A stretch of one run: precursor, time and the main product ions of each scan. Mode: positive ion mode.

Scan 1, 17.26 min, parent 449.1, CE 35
MEDIUM: m/z 130.1, 156.2, 174.2, 195.0, 196.1, 236.1, 281.4, 447.0
LARGE: m/z 207.2, 369.0

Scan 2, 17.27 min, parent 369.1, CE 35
SMALL: m/z 130.1, 174.2
LARGE: m/z 207.1

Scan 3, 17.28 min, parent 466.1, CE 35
SMALL: m/z 223.8, 344.7, 385.6, 389.7
MEDIUM: m/z 207.1, 303.7, 368.3, 448.8
LARGE: m/z 368.9

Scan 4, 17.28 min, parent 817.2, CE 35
LARGE: m/z 310.2, 428.3, 571.2, 606.5, 640.7, 686.7, 729.6, 736.5, 743.5, 808.6

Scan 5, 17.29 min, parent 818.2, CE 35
MEDIUM: m/z 472.3, 642.3, 666.0, 673.1, 744.4, 801.2
LARGE: m/z 679.7, 736.4, 777.8, 786.3

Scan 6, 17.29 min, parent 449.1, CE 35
MEDIUM: m/z 130.2, 172.2, 173.2, 174.3, 301.2, 388.2, 389.2, 431.2
LARGE: m/z 207.1, 369.1

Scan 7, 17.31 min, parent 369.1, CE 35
SMALL: m/z 130.1, 174.1
LARGE: m/z 207.1

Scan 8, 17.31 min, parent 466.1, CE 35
SMALL: m/z 390.0
MEDIUM: m/z 207.1, 345.1, 448.8
LARGE: m/z 368.8

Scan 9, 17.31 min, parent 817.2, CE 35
LARGE: m/z 566.2, 592.1, 680.6, 687.1, 734.7, 743.2, 773.5, 786.4, 795.4, 798.4

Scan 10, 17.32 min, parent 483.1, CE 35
MEDIUM: m/z 155.3, 200.4, 283.2, 437.2, 439.0, 442.2, 466.1
LARGE: m/z 321.1, 465.3, 466.8

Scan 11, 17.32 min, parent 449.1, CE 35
MEDIUM: m/z 174.2, 189.7, 195.3, 298.2, 417.2, 418.3, 440.1
LARGE: m/z 207.2, 369.1, 431.1

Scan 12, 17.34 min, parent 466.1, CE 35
SMALL: m/z 422.7
MEDIUM: m/z 207.2, 303.4, 344.7, 345.3, 368.5, 390.1, 448.4, 449.1
LARGE: m/z 369.1

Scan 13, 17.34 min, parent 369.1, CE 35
SMALL: m/z 130.1, 174.2
LARGE: m/z 207.1

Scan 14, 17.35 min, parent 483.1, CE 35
MEDIUM: m/z 283.4, 344.0, 369.1, 416.8, 419.3, 441.8, 448.4, 464.7, 473.9
LARGE: m/z 465.8

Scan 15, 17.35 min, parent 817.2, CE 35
LARGE: m/z 438.0, 440.0, 536.0, 671.9, 680.1, 734.8, 742.2, 743.5, 774.9, 793.4

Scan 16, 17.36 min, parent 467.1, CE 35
MEDIUM: m/z 281.2, 328.3, 345.0, 421.2, 423.1, 448.7
LARGE: m/z 345.9, 369.3, 370.0, 444.5

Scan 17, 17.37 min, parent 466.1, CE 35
SMALL: m/z 274.1, 303.4, 430.7, 457.5
MEDIUM: m/z 207.2, 327.2, 448.1, 449.1
LARGE: m/z 345.1, 368.9

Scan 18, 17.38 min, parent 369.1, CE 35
SMALL: m/z 130.2, 174.1
LARGE: m/z 207.1

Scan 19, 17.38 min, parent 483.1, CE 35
MEDIUM: m/z 303.5, 330.8, 352.0, 354.3, 370.3, 433.4, 436.8, 442.2, 464.7
LARGE: m/z 465.6

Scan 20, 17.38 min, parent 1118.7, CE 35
LARGE: m/z 722.6, 818.6, 938.5, 1037.3

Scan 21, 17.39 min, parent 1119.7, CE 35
LARGE: m/z 1055.1, 1102.0

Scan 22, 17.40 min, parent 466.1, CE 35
SMALL: m/z 327.1
MEDIUM: m/z 203.3, 207.0, 223.8, 303.5, 434.2, 448.2, 456.4
LARGE: m/z 345.1, 368.9

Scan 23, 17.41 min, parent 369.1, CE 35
SMALL: m/z 130.2, 162.1, 174.2, 249.1, 327.1, 351.2
LARGE: m/z 207.0

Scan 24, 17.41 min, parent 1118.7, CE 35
MEDIUM: m/z 771.4
LARGE: m/z 1013.1, 1087.1

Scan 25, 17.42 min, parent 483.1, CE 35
MEDIUM: m/z 330.1, 354.1, 370.5, 387.2, 413.0, 442.1, 448.6, 466.6, 474.2
LARGE: m/z 465.4

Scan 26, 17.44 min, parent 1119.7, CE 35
LARGE: m/z 650.6, 657.2, 722.2, 1101.1

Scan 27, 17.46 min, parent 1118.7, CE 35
LARGE: m/z 843.6, 971.4

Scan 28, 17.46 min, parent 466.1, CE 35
MEDIUM: m/z 207.2, 266.3, 303.8, 344.9, 368.3, 413.2, 447.4, 448.5, 449.4
LARGE: m/z 369.0

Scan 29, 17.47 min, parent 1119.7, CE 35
LARGE: m/z 1075.9

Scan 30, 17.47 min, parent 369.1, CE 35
SMALL: m/z 174.2, 323.3, 328.3, 346.1, 352.0
MEDIUM: m/z 249.1, 327.2, 333.0, 350.9
LARGE: m/z 207.1

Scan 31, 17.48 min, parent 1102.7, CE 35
MEDIUM: m/z 485.3, 486.3, 647.3, 648.4, 1043.5, 1044.4, 1083.7
LARGE: m/z 665.3, 666.3, 1084.6

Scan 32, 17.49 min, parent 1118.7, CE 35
LARGE: m/z 1100.6

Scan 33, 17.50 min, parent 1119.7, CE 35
LARGE: m/z 671.3, 739.4, 794.5, 1101.7

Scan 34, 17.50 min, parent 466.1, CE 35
MEDIUM: m/z 207.0, 211.3, 312.2, 350.2, 437.1, 447.3, 457.3
LARGE: m/z 368.8, 448.3, 456.6

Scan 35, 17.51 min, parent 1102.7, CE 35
MEDIUM: m/z 485.3, 486.3, 892.4, 1044.4, 1083.7
LARGE: m/z 647.3, 648.3, 665.2, 666.3, 1084.7

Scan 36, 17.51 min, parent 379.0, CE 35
LARGE: m/z 310.0, 311.0

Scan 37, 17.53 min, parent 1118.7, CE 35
MEDIUM: m/z 926.2, 1091.7
LARGE: m/z 784.5, 874.7, 1007.1

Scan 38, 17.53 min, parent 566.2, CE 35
MEDIUM: m/z 207.2, 396.3, 404.3, 474.2, 486.4, 512.7, 548.1
LARGE: m/z 225.0, 386.5, 545.3

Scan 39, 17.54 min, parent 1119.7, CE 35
LARGE: m/z 632.7, 895.0, 970.6, 1043.6, 1093.0, 1101.5

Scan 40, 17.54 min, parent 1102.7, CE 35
MEDIUM: m/z 485.3, 486.3, 647.2, 648.4, 892.5, 1043.5, 1044.4
LARGE: m/z 665.3, 666.3, 1084.6

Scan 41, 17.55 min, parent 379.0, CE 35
LARGE: m/z 310.0, 311.0

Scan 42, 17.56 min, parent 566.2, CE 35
MEDIUM: m/z 175.4, 207.3, 486.8, 501.3, 509.5, 521.8, 549.3
LARGE: m/z 225.1, 538.5, 548.2

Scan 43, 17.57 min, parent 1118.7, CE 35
MEDIUM: m/z 1008.3
LARGE: m/z 1004.3, 1096.0

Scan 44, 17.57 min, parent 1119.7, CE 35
LARGE: m/z 551.2, 893.6, 1073.7

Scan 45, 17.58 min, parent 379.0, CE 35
LARGE: m/z 310.1, 311.0

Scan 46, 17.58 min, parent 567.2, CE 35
LARGE: m/z 225.1, 226.3, 336.8, 470.1, 479.3, 531.7, 540.2, 543.3, 545.5, 549.7

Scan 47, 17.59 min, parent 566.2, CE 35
MEDIUM: m/z 207.2, 354.4, 361.3, 416.2, 504.5, 509.5, 524.4, 548.8
LARGE: m/z 225.1, 548.0

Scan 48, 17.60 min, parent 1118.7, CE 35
MEDIUM: m/z 444.5, 578.9
LARGE: m/z 903.1, 927.8

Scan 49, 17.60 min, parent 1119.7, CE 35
LARGE: m/z 676.4, 940.2, 1091.8

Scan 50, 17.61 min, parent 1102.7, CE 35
MEDIUM: m/z 485.3, 486.3, 647.2, 648.3, 1043.4, 1044.4, 1083.7, 1084.6
LARGE: m/z 665.3, 666.3

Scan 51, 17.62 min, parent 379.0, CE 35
LARGE: m/z 310.1, 311.0

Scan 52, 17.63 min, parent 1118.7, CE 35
LARGE: m/z 569.5, 739.8, 750.4

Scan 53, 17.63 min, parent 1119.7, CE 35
MEDIUM: m/z 393.3
LARGE: m/z 713.7, 1067.1

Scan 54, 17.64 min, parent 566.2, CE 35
MEDIUM: m/z 558.1
LARGE: m/z 207.0, 225.1, 353.5, 382.4, 394.1, 444.5, 448.3, 520.2, 538.2

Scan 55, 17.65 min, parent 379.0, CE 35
LARGE: m/z 310.2, 311.0

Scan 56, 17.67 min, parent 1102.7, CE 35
MEDIUM: m/z 485.3, 486.3, 647.3, 648.3, 892.3, 1044.4, 1083.6
LARGE: m/z 665.3, 666.3, 1084.7

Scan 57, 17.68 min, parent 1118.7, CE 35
MEDIUM: m/z 894.4, 1091.4
LARGE: m/z 1003.7, 1008.6, 1060.2

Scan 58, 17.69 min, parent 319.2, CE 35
SMALL: m/z 259.2
MEDIUM: m/z 301.2, 302.1
LARGE: m/z 277.2, 284.1

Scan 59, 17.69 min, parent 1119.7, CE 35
MEDIUM: m/z 778.6
LARGE: m/z 609.3, 897.4, 957.4

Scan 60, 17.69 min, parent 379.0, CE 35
LARGE: m/z 310.0, 311.0

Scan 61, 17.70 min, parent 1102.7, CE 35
MEDIUM: m/z 486.3, 648.3, 1043.4, 1044.5
LARGE: m/z 485.3, 647.3, 665.2, 666.2, 1083.6, 1084.6

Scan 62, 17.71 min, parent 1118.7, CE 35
MEDIUM: m/z 422.2, 654.1, 757.3, 1068.9
LARGE: m/z 946.3, 1091.7

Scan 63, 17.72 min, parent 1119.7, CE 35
LARGE: m/z 651.3, 654.5

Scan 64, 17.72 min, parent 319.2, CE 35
MEDIUM: m/z 301.2, 302.1
LARGE: m/z 277.2, 284.1

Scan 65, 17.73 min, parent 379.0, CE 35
LARGE: m/z 309.9, 311.0

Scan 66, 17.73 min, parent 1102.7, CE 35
MEDIUM: m/z 485.3, 486.3, 648.3, 1043.6, 1044.5, 1083.6
LARGE: m/z 647.3, 665.3, 666.4, 1084.6

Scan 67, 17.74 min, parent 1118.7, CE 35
LARGE: m/z 807.7

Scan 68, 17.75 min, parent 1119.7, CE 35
MEDIUM: m/z 1102.1
LARGE: m/z 877.4, 1001.7, 1009.7

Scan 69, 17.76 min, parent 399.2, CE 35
SMALL: m/z 205.1, 309.5, 375.8, 381.3
MEDIUM: m/z 201.2, 219.1, 369.3
LARGE: m/z 131.2, 163.1, 237.1

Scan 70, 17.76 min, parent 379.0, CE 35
MEDIUM: m/z 310.0
LARGE: m/z 311.0

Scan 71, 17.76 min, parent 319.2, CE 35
SMALL: m/z 259.1
MEDIUM: m/z 301.1, 302.2
LARGE: m/z 277.2, 284.1

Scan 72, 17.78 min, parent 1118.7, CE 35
LARGE: m/z 784.4, 989.5, 1060.8

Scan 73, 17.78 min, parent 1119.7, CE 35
MEDIUM: m/z 1102.4
LARGE: m/z 803.0, 834.1, 1021.4, 1075.9

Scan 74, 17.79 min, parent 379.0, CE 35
LARGE: m/z 310.0, 311.0

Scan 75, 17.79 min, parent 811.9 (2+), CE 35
MEDIUM: m/z 666.2, 680.2, 681.0, 723.1, 737.9, 788.4, 789.0, 793.7, 1165.5
LARGE: m/z 737.0

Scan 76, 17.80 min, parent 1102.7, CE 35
MEDIUM: m/z 485.2, 486.3, 647.3, 892.3, 1083.9
LARGE: m/z 648.3, 665.3, 666.3, 1044.6, 1084.7

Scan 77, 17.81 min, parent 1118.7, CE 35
LARGE: m/z 434.0, 869.6, 902.0, 1099.1

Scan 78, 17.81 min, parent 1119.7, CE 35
LARGE: m/z 776.4, 968.4, 1026.1, 1091.4

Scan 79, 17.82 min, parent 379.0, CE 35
LARGE: m/z 310.0, 310.9

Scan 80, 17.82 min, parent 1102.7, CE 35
MEDIUM: m/z 485.3, 486.2, 647.3, 1043.5, 1044.4
LARGE: m/z 648.3, 665.3, 666.3, 1084.0, 1084.7

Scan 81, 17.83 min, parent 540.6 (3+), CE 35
LARGE: m/z 427.4, 475.6, 483.1, 485.4, 498.4, 521.6, 523.4, 601.5, 647.0, 736.4

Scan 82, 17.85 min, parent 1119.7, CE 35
LARGE: m/z 741.4, 1007.7, 1089.3

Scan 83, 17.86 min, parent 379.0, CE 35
LARGE: m/z 310.0, 310.9

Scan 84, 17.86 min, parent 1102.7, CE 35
MEDIUM: m/z 485.3, 486.2, 647.3, 648.4, 1043.4, 1044.3, 1083.6
LARGE: m/z 665.3, 666.3, 1084.7

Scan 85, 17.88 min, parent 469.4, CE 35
MEDIUM: m/z 413.2
LARGE: m/z 232.9, 284.3, 395.2, 431.7, 433.2, 437.0, 442.0, 452.0, 459.8

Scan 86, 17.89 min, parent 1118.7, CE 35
MEDIUM: m/z 978.9
LARGE: m/z 794.5, 948.8, 989.4, 1086.1

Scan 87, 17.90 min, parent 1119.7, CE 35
LARGE: m/z 664.8

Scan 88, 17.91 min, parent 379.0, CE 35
LARGE: m/z 310.0, 311.0

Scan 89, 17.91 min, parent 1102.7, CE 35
MEDIUM: m/z 485.4, 486.4, 607.2, 647.2, 1044.3, 1083.7
LARGE: m/z 648.3, 665.3, 666.3, 1084.7

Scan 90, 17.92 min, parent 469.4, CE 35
MEDIUM: m/z 385.4, 386.9
LARGE: m/z 319.6, 340.1, 405.2, 410.1, 435.5, 450.9, 451.8, 454.4

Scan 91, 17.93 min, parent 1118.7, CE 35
LARGE: m/z 621.7, 1073.7

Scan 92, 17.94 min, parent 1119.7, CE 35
LARGE: m/z 870.7

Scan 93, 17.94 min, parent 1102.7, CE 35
MEDIUM: m/z 485.3, 486.2, 647.3, 648.4, 892.4, 893.4, 1044.4
LARGE: m/z 665.3, 666.2, 1084.6

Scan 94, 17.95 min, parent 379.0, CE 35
LARGE: m/z 310.1, 311.0

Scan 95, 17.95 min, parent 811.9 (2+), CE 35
MEDIUM: m/z 666.3, 679.9, 722.8, 788.5, 794.1, 802.2, 1165.6
LARGE: m/z 680.6, 736.8, 737.5

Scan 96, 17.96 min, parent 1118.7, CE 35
MEDIUM: m/z 863.6, 888.7, 1080.4
LARGE: m/z 1070.8, 1077.7

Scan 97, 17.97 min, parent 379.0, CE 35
LARGE: m/z 310.0, 311.0

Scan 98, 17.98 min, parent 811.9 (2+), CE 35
MEDIUM: m/z 666.6, 681.0, 722.8, 738.0, 788.5, 793.7, 1066.5, 1165.6
LARGE: m/z 680.2, 737.0

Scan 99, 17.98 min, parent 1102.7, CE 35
MEDIUM: m/z 485.3, 486.2, 647.4, 648.4, 892.4, 1044.5, 1083.6
LARGE: m/z 665.2, 666.3, 1084.6

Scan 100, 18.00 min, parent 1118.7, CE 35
LARGE: m/z 374.3, 375.3, 829.2, 909.6, 1091.9

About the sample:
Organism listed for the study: Brassica oleracea var. capitata
Instrument: LTQ-FT (Thermo Fisher Scientific)
Run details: cultivar: YR Seisyun; tissue: leaf; treatment: 6t compost; organism: Brassica oleracea var. capitata
Title: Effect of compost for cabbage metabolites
